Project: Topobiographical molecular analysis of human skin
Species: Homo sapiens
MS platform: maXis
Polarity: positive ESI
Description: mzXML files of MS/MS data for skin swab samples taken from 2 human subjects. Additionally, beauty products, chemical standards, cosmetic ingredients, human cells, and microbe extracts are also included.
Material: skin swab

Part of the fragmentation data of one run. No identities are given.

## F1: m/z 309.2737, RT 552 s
+++, above 40% of base peak: 309.2773 | ++, 10-40%: 307.1561 | +, below 10%: 151.1423, 165.1270, 211.1743, 235.0264, 292.2030

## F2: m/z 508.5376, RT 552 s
+++, above 40% of base peak: 508.5426 | ++, 10-40%: 102.0882, 256.2600, 284.2954, 315.1765 | +, below 10%: 175.0166, 217.1942, 269.2368, 270.2621, 366.1508, 435.1343, 469.3192, 477.3081, 493.5101

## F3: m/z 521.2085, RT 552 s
+++, above 40% of base peak: 521.2139 | ++, 10-40%: 251.0425 | +, below 10%: 113.0990, 117.0917, 178.0896, 243.0891, 295.1296, 363.1669, 365.1274, 383.2513, 478.3033, 503.3147, 507.4445, 519.3975

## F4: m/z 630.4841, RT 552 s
+++, above 40% of base peak: 283.2603, 341.2679, 613.4673 | ++, 10-40%: 115.1110, 129.0558, 173.1570, 231.1922, 255.1978, 342.2702, 343.1762, 343.2827, 487.3288, 614.4656, 630.4869

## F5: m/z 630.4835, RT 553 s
+++, above 40% of base peak: 341.2675, 342.2679 | ++, 10-40%: 101.0585, 111.0434, 129.0552, 173.1524, 215.1260, 255.1942, 283.2631, 347.2764, 613.4603, 614.4700, 627.5017, 630.4882

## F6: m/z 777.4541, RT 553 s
+++, above 40% of base peak: 777.4647 | ++, 10-40%: 177.0864, 243.1729, 327.1242, 337.1054, 345.1330, 365.1321, 377.1979, 399.1777, 417.1866, 774.5706, 775.5690, 775.6382 | +, below 10%: 251.1866

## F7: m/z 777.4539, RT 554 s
+++, above 40% of base peak: 177.0910, 417.1888, 418.1852 | ++, 10-40%: 93.0704, 105.0687, 269.7187, 297.2798, 309.2744, 328.2598, 396.3625, 497.1600, 637.3099, 773.0932, 775.5913

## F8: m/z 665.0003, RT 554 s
+++, above 40% of base peak: 665.0070 | ++, 10-40%: 117.0890, 173.1500, 233.1721, 309.2735, 337.1017, 365.1379, 366.1351, 656.0070, 661.4826, 662.4606, 662.5060, 662.5941, 663.4861

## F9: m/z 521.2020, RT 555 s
+++, above 40% of base peak: 105.0337, 179.0967, 519.3949 | ++, 10-40%: 89.0543, 145.1176, 177.0884, 258.1383, 269.2762, 311.1609, 338.1489, 377.1431, 477.3122, 479.3216, 518.3528

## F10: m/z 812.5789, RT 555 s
+++, above 40% of base peak: 327.2513, 365.1320, 809.6115, 810.1148, 810.6180 | ++, 10-40%: 173.1540, 215.1270, 283.2642, 366.1449, 377.1917, 429.2491, 541.3695, 809.6890, 810.0350

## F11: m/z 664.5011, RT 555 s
+++, above 40% of base peak: 664.5092 | ++, 10-40%: 115.1103, 655.9949 | +, below 10%: 99.0796, 117.0891, 173.1536, 269.7191, 325.1999, 365.1382, 656.4948, 656.9917, 658.4810, 661.4442, 662.5164

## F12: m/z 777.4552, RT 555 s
+++, above 40% of base peak: 177.0938, 399.1743, 417.1892, 497.1525, 775.5671 | ++, 10-40%: 105.0332, 175.0118, 233.1680, 255.2357, 327.1169, 371.1019, 377.1942, 378.1918, 453.8661

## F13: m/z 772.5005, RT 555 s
+++, above 40% of base peak: 105.0328, 377.1943, 755.4846 | ++, 10-40%: 177.0918, 281.2592, 337.1044, 338.1141, 365.1349, 378.1956, 379.2044, 399.1714, 417.1790, 756.4824, 770.6075

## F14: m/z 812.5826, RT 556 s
+++, above 40% of base peak: 809.6144, 810.1165 | ++, 10-40%: 117.0900, 173.1528, 327.2513, 365.1349, 810.6160 | +, below 10%: 215.1220, 231.1939, 289.2354, 401.2227, 541.3737, 808.6761, 810.4407

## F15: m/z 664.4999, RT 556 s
+++, above 40% of base peak: 664.5098 | +, below 10%: 115.1100, 116.1171, 117.0909, 173.1525, 174.1551, 231.1945, 233.1746, 365.1358, 655.9982, 656.4971, 657.0042, 658.4734, 662.5071

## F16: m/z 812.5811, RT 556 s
+++, above 40% of base peak: 809.6127, 810.1138, 810.6182 | ++, 10-40%: 117.0917, 173.1512, 175.1329, 283.2637, 365.1357 | +, below 10%: 115.1113, 116.1134, 603.4210, 801.1063, 809.4367, 809.7651

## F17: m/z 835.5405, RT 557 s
+++, above 40% of base peak: 835.5511 | ++, 10-40%: 366.1405 | +, below 10%: 121.1078, 125.0625, 179.0941, 270.7071, 311.2924, 333.2279, 357.7919, 365.1340, 709.4138, 710.4111, 764.5764, 833.5895

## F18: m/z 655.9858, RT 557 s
+++, above 40% of base peak: 173.1528, 174.1558, 283.2593, 309.2800, 337.1082, 338.1078, 357.2873, 401.2292, 411.3615 | ++, 10-40%: 115.1112, 231.1927, 339.1084, 379.2450, 653.5151

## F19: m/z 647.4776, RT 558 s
+++, above 40% of base peak: 337.1032 | ++, 10-40%: 231.1983, 644.5843, 645.4605, 645.4743, 647.4828 | +, below 10%: 111.9749, 115.0761, 291.2141, 361.1880, 465.3482, 631.5502, 644.4845, 645.5743

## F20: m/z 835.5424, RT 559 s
+++, above 40% of base peak: 117.0895, 365.1347, 495.2875, 709.4077, 830.2939, 831.6028, 832.5848, 833.6140 | ++, 10-40%: 115.0760, 377.3282, 563.3502, 710.4164, 815.5813, 833.5470

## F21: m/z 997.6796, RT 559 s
+++, above 40% of base peak: 997.6932 | ++, 10-40%: 277.2125, 335.2177, 375.2520, 685.4675, 686.4676 | +, below 10%: 115.1144, 121.0989, 273.1953, 687.4727, 993.7289, 994.7433, 995.2137, 995.7464

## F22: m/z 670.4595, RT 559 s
+++, above 40% of base peak: 666.9881, 667.4890, 667.9918 | ++, 10-40%: 668.4941, 670.4682 | +, below 10%: 115.1104, 173.1523, 214.1544, 231.1909, 365.1364, 429.2805, 658.4756, 658.9769, 659.4688

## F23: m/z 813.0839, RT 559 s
+++, above 40% of base peak: 809.6155, 810.1147, 810.6160 | ++, 10-40%: 173.1526, 365.1367, 811.1184, 813.0928 | +, below 10%: 115.1114, 117.0904, 175.1326, 231.1952, 233.1751, 284.2679, 366.1371

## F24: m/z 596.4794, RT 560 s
+++, above 40% of base peak: 295.1897 | ++, 10-40%: 109.1015, 111.0815, 125.0960, 133.1027, 141.1077, 183.1012, 195.1043, 213.1122, 259.1665, 277.1791, 296.1906, 593.4236 | +, below 10%: 214.1140

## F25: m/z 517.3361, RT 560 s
+++, above 40% of base peak: 177.0904 | ++, 10-40%: 105.0333, 163.0727, 178.0945, 251.0492, 377.1883, 378.1984, 477.3084, 478.3117 | +, below 10%: 233.0312, 252.0479, 365.1355, 379.1916, 515.3572

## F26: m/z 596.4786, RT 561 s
+++, above 40% of base peak: 295.1888 | ++, 10-40%: 105.0706, 139.1106, 141.0887, 141.1116, 167.1046, 183.0977, 195.1012, 277.1783, 278.1794, 296.1922, 411.3594 | +, below 10%: 111.0783, 125.0961

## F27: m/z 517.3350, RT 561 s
+++, above 40% of base peak: 177.0898 | ++, 10-40%: 105.0329, 178.0916, 251.0462, 377.1885, 477.3097 | +, below 10%: 88.9492, 123.0428, 233.0767, 337.1002, 353.2069, 378.1903, 432.7446, 478.3144

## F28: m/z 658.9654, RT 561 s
+++, above 40% of base peak: 173.1527, 655.9909, 656.4960 | ++, 10-40%: 115.1109, 117.0905, 231.1956, 233.1760, 243.1731, 289.2316, 298.7410, 301.2156, 309.2743, 401.2299, 656.9894

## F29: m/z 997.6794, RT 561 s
+++, above 40% of base peak: 997.6918 | ++, 10-40%: 335.2169, 685.4622, 686.4673, 994.7458 | +, below 10%: 121.0978, 135.1149, 243.1231, 305.2183, 327.3021, 441.2687, 843.6144, 993.7367, 995.7162

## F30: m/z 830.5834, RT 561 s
+++, above 40% of base peak: 111.0447, 129.0525, 341.2705, 541.3772, 543.2612, 709.3965, 813.5656, 827.6211 | ++, 10-40%: 309.2768, 437.2061, 487.3285, 529.2516, 668.5154, 670.4033
